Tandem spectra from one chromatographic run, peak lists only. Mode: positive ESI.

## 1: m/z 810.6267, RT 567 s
115.110/37  116.118/9  117.090/15  118.098/9  141.165/9  157.128/9  173.153/31  174.162/15  175.130/14  231.199/17  233.174/20  281.245/9  282.255/12  283.262/89  284.267/14  292.219/9  299.232/9  300.261/9  311.215/10  337.142/9  347.261/9  377.197/9  424.339/9  439.813/10  614.479/10  617.203/9  750.628/9  807.545/22  807.683/25  808.682/37  810.615/100

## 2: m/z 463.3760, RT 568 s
149.057/8  177.110/8  189.161/9  221.184/7  225.036/7  308.892/7  315.302/9  323.300/8  325.309/15  363.316/7  421.344/9  424.323/9  443.390/9  460.375/7  461.380/10  463.374/100

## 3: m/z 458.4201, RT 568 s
113.058/7  116.084/7  121.099/7  122.103/7  129.985/8  135.115/7  141.111/12  145.121/15  163.131/7  164.131/7  175.013/8  203.144/7  248.857/8  256.235/7  264.238/7  279.269/6  280.267/14  323.293/100  324.297/32  325.241/6  325.304/12  394.866/6  441.391/14  442.413/4  455.189/6  456.194/7  456.286/6

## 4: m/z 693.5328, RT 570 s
115.111/9  117.093/12  215.059/5  255.231/28  269.717/9  283.267/7  297.276/7  298.751/6  307.746/5  309.281/17  311.309/6  327.760/6  353.301/6  386.284/6  396.230/5  472.867/7  481.381/8  679.450/8  685.016/11  685.517/12  686.034/6  687.524/6  688.482/8  690.478/7  690.574/5  690.615/7  691.506/7  693.527/100

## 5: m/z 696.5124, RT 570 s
97.100/5  115.111/7  117.089/9  124.082/5  173.153/18  175.130/6  184.889/5  204.172/5  231.190/5  233.176/6  255.228/16  281.249/9  298.741/6  309.279/8  338.227/5  354.951/6  369.275/6  685.018/9  685.520/9  687.497/6  692.458/5  692.510/8  693.065/6  693.533/100  694.032/54  694.531/42  694.693/6  696.514/37

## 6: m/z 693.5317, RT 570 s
115.112/5  117.092/7  173.154/7  175.137/3  231.198/4  233.175/3  243.175/4  255.234/8  270.719/3  283.117/3  289.236/3  511.256/4  671.022/3  675.562/3  685.020/7  685.524/8  686.028/5  686.514/3  687.489/3  690.441/3  690.530/5  690.624/3  690.869/3  691.534/4  691.601/4  693.529/100

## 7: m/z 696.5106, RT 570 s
115.114/6  173.153/6  243.182/4  255.229/5  256.235/6  269.722/4  281.242/5  283.267/6  289.234/5  309.289/9  311.216/4  349.254/4  365.138/5  429.280/5  434.828/4  487.330/4  645.581/4  685.017/15  685.522/14  687.495/4  687.999/10  693.529/71  694.031/100  694.533/49  696.509/85

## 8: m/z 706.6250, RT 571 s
95.082/7  105.034/6  133.099/14  150.100/8  155.071/6  178.997/6  185.081/8  239.157/7  243.174/6  249.158/7  249.246/7  251.162/7  255.231/23  256.243/9  277.206/6  281.248/10  283.263/57  310.271/17  365.134/100  366.137/25  367.146/17  391.322/6  430.266/7  476.407/7  486.340/7  498.323/6  521.401/8  639.019/6  689.578/12  697.422/8  703.615/10  704.186/7  704.517/10  704.555/8  704.608/8  706.620/51

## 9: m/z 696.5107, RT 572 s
115.111/7  117.090/9  173.154/9  174.158/4  203.166/3  231.195/5  233.173/4  255.235/5  269.718/5  284.272/4  289.234/4  291.215/5  309.276/5  311.231/4  313.191/4  327.754/5  347.278/3  487.324/4  685.014/18  685.524/10  686.022/3  693.031/4  693.530/89  694.029/100  694.533/43  696.509/83

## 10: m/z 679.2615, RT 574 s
111.083/3  127.073/3  139.115/3  141.118/5  175.134/4  205.082/4  233.171/4  239.243/4  269.246/6  283.262/8  309.226/4  324.324/4  337.104/52  337.304/5  338.106/18  339.110/6  357.304/4  364.044/4  364.678/4  365.136/100  366.139/33  367.143/5  438.305/4  495.252/5  551.340/5  663.458/9  675.493/5  676.476/6  676.525/4  676.548/4  676.559/5  676.609/19  676.972/6  677.474/4  677.540/5  677.604/6

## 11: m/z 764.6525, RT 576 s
99.037/8  115.114/10  117.090/8  131.084/9  135.129/10  137.133/13  149.057/8  164.103/10  175.130/8  178.091/8  189.175/10  212.164/11  214.153/8  233.175/15  238.217/9  239.200/11  261.110/14  269.863/9  281.245/9  283.161/10  283.262/100  284.258/12  284.264/16  309.285/8  324.832/8  356.218/9  371.323/8  463.308/8  522.521/8  549.067/10  612.514/9  761.257/9  761.612/11  762.577/9  762.643/59  764.655/73

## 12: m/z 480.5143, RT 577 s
95.086/7  97.060/8  97.103/11  112.084/8  119.079/8  141.116/8  141.168/10  177.094/9  182.091/8  207.140/9  209.229/7  219.219/10  227.036/9  239.179/10  243.938/10  256.259/14  264.235/8  283.164/8  285.037/9  287.173/13  303.842/9  318.233/10  349.302/5  358.730/8  399.817/8  435.356/16  456.681/7  461.296/7  465.387/6  477.305/6  478.298/8  478.353/9  480.513/100

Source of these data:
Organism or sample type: Homo sapiens
Mass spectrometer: maXis
Preparation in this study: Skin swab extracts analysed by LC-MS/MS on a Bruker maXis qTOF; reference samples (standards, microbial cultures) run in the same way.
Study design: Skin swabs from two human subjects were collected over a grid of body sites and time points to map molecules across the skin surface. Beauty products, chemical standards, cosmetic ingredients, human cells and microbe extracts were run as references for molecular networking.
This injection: material: skin swab
Title: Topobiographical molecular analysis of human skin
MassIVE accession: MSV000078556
